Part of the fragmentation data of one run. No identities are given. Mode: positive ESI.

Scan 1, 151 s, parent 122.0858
81.937[100%]
107.071[69%]
109.942[53%]
72.937[30%]
81.960[13%]
107.101[7%]
81.973[6%]
107.121[3%]

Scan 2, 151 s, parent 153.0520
104.957[100%]
136.075[65%]
116.719[22%]
82.147[18%]
82.820[16%]

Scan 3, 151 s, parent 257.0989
72.081[100%]
159.942[78%]
136.060[77%]
154.863[74%]
85.027[69%]
80.947[66%]
180.964[59%]
198.871[33%]
216.997[26%]
209.924[26%]
198.929[26%]
222.971[13%]
154.891[12%]
82.946[10%]
80.971[7%]
247.948[6%]
217.028[4%]
160.013[3%]

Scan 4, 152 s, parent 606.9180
130.048[100%]
136.064[96%]
368.858[87%]
560.914[67%]
344.726[45%]
336.057[30%]
589.554[22%]
493.272[19%]
476.093[17%]
136.090[15%]
463.889[15%]
490.691[14%]
290.049[11%]
471.248[11%]
500.290[10%]
555.383[9%]
560.980[8%]
344.779[8%]
136.115[8%]
561.014[6%]
75.955[4%]
368.942[4%]
555.409[4%]

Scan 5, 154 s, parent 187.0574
103.954[100%]
101.965[47%]
124.991[36%]
100.991[5%]
104.007[4%]
125.015[3%]
102.011[3%]

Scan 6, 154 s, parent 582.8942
350.126[100%]
315.994[91%]
553.299[79%]
582.887[72%]
490.974[69%]
136.060[47%]
494.688[40%]
481.866[35%]
200.032[34%]
204.190[30%]
388.829[28%]
526.539[19%]
482.922[19%]
318.355[19%]
196.918[14%]
549.001[13%]
491.019[12%]
479.435[11%]
335.241[10%]
316.809[8%]
553.370[7%]
316.056[6%]
350.181[5%]

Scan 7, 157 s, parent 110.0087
70.986[100%]
68.982[95%]
67.054[57%]
69.043[37%]
67.071[11%]
71.019[6%]
71.031[4%]
69.019[4%]

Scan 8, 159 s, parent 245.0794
178.990[100%]
81.069[97%]
62.060[72%]
92.899[48%]
188.904[35%]
86.991[34%]
81.089[15%]
129.884[10%]
62.081[10%]
104.006[7%]
179.053[5%]

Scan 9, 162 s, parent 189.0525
102.955[100%]
142.925[74%]
132.905[67%]
116.991[45%]
68.941[38%]
80.991[32%]
100.989[28%]
135.836[12%]
150.141[5%]
150.069[3%]

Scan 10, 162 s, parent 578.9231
136.059[100%]
164.054[73%]
447.891[61%]
446.878[58%]
542.901[54%]
312.048[48%]
369.891[42%]
466.857[39%]
494.684[36%]
466.701[30%]
492.277[25%]
449.246[18%]
448.459[18%]
451.276[17%]
563.857[16%]
443.888[15%]
369.917[13%]
462.939[13%]
537.307[13%]
541.893[12%]
535.345[9%]
136.095[8%]
295.057[7%]
563.877[7%]
312.091[6%]
322.233[6%]
443.461[6%]
472.729[5%]

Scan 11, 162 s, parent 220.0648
178.908[100%]
113.907[94%]
161.044[87%]
122.949[84%]
76.021[75%]
192.085[63%]
176.070[58%]
98.059[56%]
111.882[47%]
151.921[43%]
136.071[42%]
112.057[33%]
145.909[30%]
89.003[22%]
76.063[6%]
178.966[6%]
136.123[5%]
76.047[5%]
123.007[5%]
161.089[4%]
176.131[3%]

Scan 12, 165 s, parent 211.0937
126.951[100%]
152.980[90%]
211.093[62%]
101.937[6%]
126.982[6%]

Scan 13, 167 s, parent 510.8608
510.866[100%]
354.208[37%]
380.854[21%]
345.764[14%]
455.818[10%]
455.428[9%]
350.743[7%]
330.998[7%]
354.260[5%]
416.711[5%]
212.069[5%]
292.055[4%]
354.289[2%]
303.249[2%]
480.524[2%]
269.262[2%]

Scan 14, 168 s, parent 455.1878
438.798[100%]
436.791[82%]
136.062[51%]
251.092[49%]
429.051[37%]
69.101[13%]
136.091[9%]
338.413[9%]
285.954[7%]

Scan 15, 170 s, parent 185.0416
98.961[100%]
96.962[45%]
60.936[35%]
145.910[34%]
110.064[29%]
104.956[29%]
100.955[29%]
128.905[24%]
73.944[21%]
112.076[19%]
109.072[18%]
77.920[13%]
99.969[13%]
128.919[12%]
97.048[9%]
68.927[7%]
171.952[5%]
99.005[3%]

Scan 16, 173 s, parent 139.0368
97.969[100%]
72.937[91%]
66.033[43%]
97.078[41%]
95.971[11%]
120.950[9%]
97.997[4%]
72.973[3%]
66.072[3%]

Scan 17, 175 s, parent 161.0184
103.037[100%]
115.050[97%]
88.984[47%]
115.094[8%]
115.105[7%]
103.082[5%]

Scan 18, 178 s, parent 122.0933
81.936[100%]
122.096[95%]
109.942[59%]
78.041[29%]
80.940[22%]
82.064[22%]
107.072[20%]
70.884[9%]
83.101[9%]
109.990[6%]
68.011[5%]
110.002[3%]
81.972[2%]

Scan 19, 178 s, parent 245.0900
188.907[100%]
176.888[52%]
132.883[48%]
106.085[38%]
155.002[36%]
102.008[34%]
128.124[34%]
136.058[31%]
199.030[31%]
91.054[30%]
204.006[30%]
148.959[29%]
159.022[28%]
212.127[23%]
70.030[19%]
202.044[17%]
169.825[13%]
146.116[12%]
73.105[12%]
240.101[8%]
184.108[8%]
72.935[7%]
128.147[7%]
155.024[7%]
148.984[6%]
132.915[6%]
201.820[5%]
199.072[5%]

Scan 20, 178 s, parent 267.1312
188.906[100%]
198.928[40%]
224.960[34%]
145.016[30%]
154.088[20%]
222.908[12%]
188.941[12%]
130.898[8%]
216.941[7%]
243.258[6%]
188.983[4%]
189.007[3%]
136.932[3%]
67.906[2%]
145.048[2%]

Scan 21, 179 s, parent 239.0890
98.944[100%]
151.921[89%]
132.100[78%]
126.089[77%]
152.080[62%]
180.010[51%]
206.091[35%]
74.930[28%]
98.966[14%]
152.981[10%]
180.047[7%]
98.987[6%]
152.126[5%]
180.061[5%]
98.994[4%]

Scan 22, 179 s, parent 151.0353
104.959[100%]
68.982[90%]
67.019[51%]
66.020[49%]
107.071[42%]
151.035[27%]
88.110[12%]
104.994[9%]
105.019[5%]
67.051[4%]
69.017[4%]
123.842[3%]
69.031[2%]
66.055[2%]

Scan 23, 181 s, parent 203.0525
85.029[100%]
96.960[53%]
114.998[43%]
84.959[41%]
112.110[40%]
69.068[40%]
138.054[25%]
69.083[9%]
96.979[8%]
84.983[7%]
114.847[6%]
104.951[4%]
85.074[3%]

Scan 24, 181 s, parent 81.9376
72.936[100%]
65.378[21%]
73.184[16%]
64.525[10%]

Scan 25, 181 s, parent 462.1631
262.085[100%]
136.059[74%]
250.083[65%]
159.058[64%]
233.055[51%]
409.844[48%]
114.056[45%]
87.023[43%]
445.061[42%]
391.787[34%]
330.068[33%]
306.105[27%]
245.058[26%]
193.061[17%]
382.033[15%]
191.050[13%]
271.072[11%]
304.315[11%]
316.093[10%]
239.174[9%]
262.126[9%]
362.703[8%]
369.884[8%]
391.408[8%]
250.122[7%]
191.791[6%]
304.098[6%]
159.104[6%]

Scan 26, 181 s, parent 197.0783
67.934[100%]
84.056[90%]
96.960[55%]
182.066[46%]
102.945[41%]
167.995[25%]
138.913[24%]
67.951[20%]
84.077[16%]
67.974[7%]
97.000[4%]

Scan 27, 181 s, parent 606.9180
532.276[100%]
97.027[75%]
396.923[67%]
462.894[65%]
561.910[55%]
464.946[41%]
96.921[40%]
542.915[38%]
152.057[37%]
544.206[35%]
589.881[34%]
136.061[32%]
532.389[29%]
498.223[26%]
519.609[23%]
463.445[21%]
572.734[21%]
510.207[18%]
562.201[18%]
398.971[15%]
476.247[14%]
450.862[12%]
426.850[12%]
532.423[9%]
97.054[9%]
562.234[9%]
562.036[7%]
397.005[6%]

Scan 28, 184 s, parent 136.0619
118.919[100%]
81.936[89%]
136.060[75%]
120.953[42%]
94.897[35%]
119.905[34%]
121.115[11%]
81.973[4%]
120.987[3%]
118.976[3%]

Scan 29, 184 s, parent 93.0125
77.038[100%]
60.988[73%]
61.009[9%]

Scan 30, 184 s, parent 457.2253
457.229[100%]
263.160[46%]
410.205[44%]
245.194[36%]
310.771[33%]
364.288[31%]
278.866[21%]
198.956[20%]
410.704[17%]
440.222[16%]
275.875[10%]
442.912[8%]
245.225[6%]
450.239[5%]
410.261[3%]
198.995[2%]
263.228[2%]

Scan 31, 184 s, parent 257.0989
164.870[100%]
137.066[74%]
84.078[73%]
198.932[47%]
174.873[47%]
112.990[45%]
199.932[33%]
100.931[31%]
173.150[21%]
152.039[16%]
175.852[15%]
195.125[14%]
130.929[9%]
164.915[8%]
174.921[5%]

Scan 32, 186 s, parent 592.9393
136.062[100%]
97.028[67%]
489.897[25%]
560.908[22%]
216.917[18%]
475.880[16%]
164.054[14%]
562.903[13%]
233.079[12%]
312.049[10%]
408.842[9%]
357.907[8%]
279.338[8%]
542.513[6%]
516.528[5%]
248.079[5%]
575.636[5%]
561.170[5%]
585.898[5%]
97.058[5%]
447.295[5%]
450.176[4%]
358.341[4%]
474.773[4%]
447.176[4%]
469.552[4%]
136.118[4%]
574.734[4%]

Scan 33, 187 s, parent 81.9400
78.485[100%]
76.487[84%]
81.936[58%]
78.505[14%]
78.533[7%]

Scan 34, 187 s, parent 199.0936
62.058[100%]
88.960[76%]
84.958[64%]
180.920[55%]
155.000[46%]
174.875[35%]
123.120[32%]
118.878[25%]
152.925[24%]
84.977[9%]
64.991[8%]
62.092[7%]
88.993[7%]
152.942[5%]

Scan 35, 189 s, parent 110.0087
68.982[100%]
67.934[17%]
81.937[12%]
68.937[6%]
71.914[5%]
68.043[5%]
61.079[2%]

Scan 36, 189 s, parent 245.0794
172.862[100%]
60.054[69%]
98.976[60%]
86.096[25%]
98.046[23%]
179.134[12%]

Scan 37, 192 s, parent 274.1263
110.059[100%]
215.865[93%]
84.958[65%]
148.932[64%]
232.871[63%]
170.865[45%]
188.900[44%]
166.910[21%]
242.776[18%]
223.193[13%]
120.161[10%]
232.905[9%]
170.900[7%]
148.975[5%]
223.950[4%]

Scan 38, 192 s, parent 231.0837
128.943[100%]
212.942[94%]
182.931[91%]
192.909[88%]
198.111[88%]
157.978[88%]
98.974[76%]
84.961[64%]
156.887[63%]
191.936[34%]
114.033[29%]
158.004[25%]
72.020[24%]
146.001[15%]
212.988[8%]
103.075[8%]
114.049[7%]
191.969[5%]
99.004[5%]
158.031[5%]
192.969[5%]

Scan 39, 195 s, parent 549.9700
136.062[100%]
531.963[36%]
531.989[35%]
451.998[33%]
372.832[29%]
417.927[16%]
214.069[14%]
514.780[14%]
193.230[11%]
98.067[10%]
533.901[10%]
496.798[9%]
478.898[9%]
452.054[7%]
136.095[6%]
379.265[5%]
367.761[5%]
536.034[5%]
413.802[4%]
446.000[4%]
136.111[3%]

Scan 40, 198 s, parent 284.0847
80.046[100%]
131.090[64%]
206.884[54%]
209.873[51%]
222.907[45%]
170.861[44%]
135.030[39%]
202.796[39%]
250.944[38%]
172.858[36%]
162.833[35%]
80.084[11%]
102.852[7%]
91.056[6%]
90.000[5%]
224.935[4%]
131.148[4%]
80.094[4%]
202.860[3%]
224.966[2%]

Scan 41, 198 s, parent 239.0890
221.068[100%]
99.097[85%]
93.975[72%]
85.008[64%]
136.868[61%]
134.893[38%]
74.930[38%]
87.862[31%]
160.075[30%]
161.076[23%]
222.070[16%]
224.742[11%]
134.913[10%]
203.192[9%]
203.152[9%]
221.153[4%]
85.047[4%]

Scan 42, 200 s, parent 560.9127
137.063[100%]
248.071[89%]
248.995[55%]
214.070[54%]
464.457[52%]
136.064[51%]
408.859[50%]
398.758[47%]
447.910[47%]
354.695[43%]
503.761[35%]
560.910[29%]
507.577[15%]
453.763[13%]
71.893[12%]
249.034[10%]
453.273[8%]
249.797[7%]
447.969[6%]
408.906[5%]
161.925[4%]
507.608[4%]
494.587[4%]
446.015[3%]

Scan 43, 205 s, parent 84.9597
82.553[100%]
68.026[98%]

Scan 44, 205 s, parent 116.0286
92.048[100%]
75.000[63%]
60.985[59%]
90.900[56%]
72.081[54%]
72.936[49%]
70.066[26%]
92.085[6%]
72.104[5%]
90.947[4%]

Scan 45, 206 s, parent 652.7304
137.064[100%]
599.663[85%]
174.035[78%]
508.594[77%]
533.375[74%]
618.777[43%]
160.866[37%]
309.010[34%]
377.256[28%]
133.839[26%]
620.890[21%]
620.916[15%]
342.729[14%]
549.037[13%]
167.097[12%]
137.104[11%]
632.193[9%]
652.727[9%]
152.887[7%]
508.692[6%]
599.746[4%]

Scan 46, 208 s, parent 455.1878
455.187[100%]
172.862[76%]
377.368[67%]
288.803[40%]
252.860[36%]
324.392[34%]
340.144[22%]
218.928[19%]
380.756[14%]
348.997[13%]
165.012[13%]
295.346[12%]
322.912[12%]
284.764[11%]
334.297[9%]
452.911[8%]
349.400[8%]
277.692[7%]
340.163[7%]
141.952[6%]
377.421[6%]
116.881[5%]
112.053[5%]
398.652[5%]
172.921[4%]
218.975[4%]
322.939[3%]

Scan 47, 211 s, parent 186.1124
186.114[100%]
96.961[66%]
82.064[55%]
72.936[47%]
97.969[38%]
100.991[31%]
102.953[26%]
83.067[20%]
76.021[19%]
100.967[17%]
60.936[12%]
96.993[5%]
82.102[4%]
95.077[3%]
101.030[2%]
82.115[2%]

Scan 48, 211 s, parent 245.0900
185.043[100%]
136.990[70%]
150.877[53%]
144.099[46%]
76.928[45%]
188.901[39%]
185.908[33%]
229.065[32%]
183.028[28%]
206.913[27%]
165.923[20%]
145.963[17%]
229.097[5%]
150.923[4%]
185.114[4%]
137.055[3%]
101.951[3%]
101.965[3%]
76.986[2%]

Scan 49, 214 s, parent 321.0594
160.042[100%]
239.832[74%]
284.873[35%]
277.766[31%]
199.056[29%]
217.102[23%]
302.849[21%]
136.060[20%]
204.032[20%]
178.152[11%]
144.896[7%]
189.024[7%]
160.084[5%]
247.959[5%]
170.194[4%]
217.130[4%]
284.935[3%]
239.922[3%]
277.816[3%]
302.885[3%]

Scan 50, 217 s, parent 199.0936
62.059[100%]
96.959[83%]
102.090[82%]
120.953[46%]
140.959[38%]
102.109[13%]
196.816[13%]
127.953[11%]
62.087[8%]
140.983[6%]
97.000[3%]

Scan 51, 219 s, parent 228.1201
84.958[100%]
112.896[59%]
153.905[58%]
171.149[53%]
112.988[50%]
62.984[47%]
113.058[35%]
93.974[31%]
112.077[31%]
134.972[18%]
85.082[8%]
166.068[8%]
84.998[7%]
171.196[4%]
153.956[4%]
112.942[3%]
94.014[3%]
171.219[2%]
89.865[2%]
113.091[2%]

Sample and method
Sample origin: Homo sapiens
Instrument: 6540 Q-TOF LC/MS
Treatment: unstimulated control
Time: 16 h
Material: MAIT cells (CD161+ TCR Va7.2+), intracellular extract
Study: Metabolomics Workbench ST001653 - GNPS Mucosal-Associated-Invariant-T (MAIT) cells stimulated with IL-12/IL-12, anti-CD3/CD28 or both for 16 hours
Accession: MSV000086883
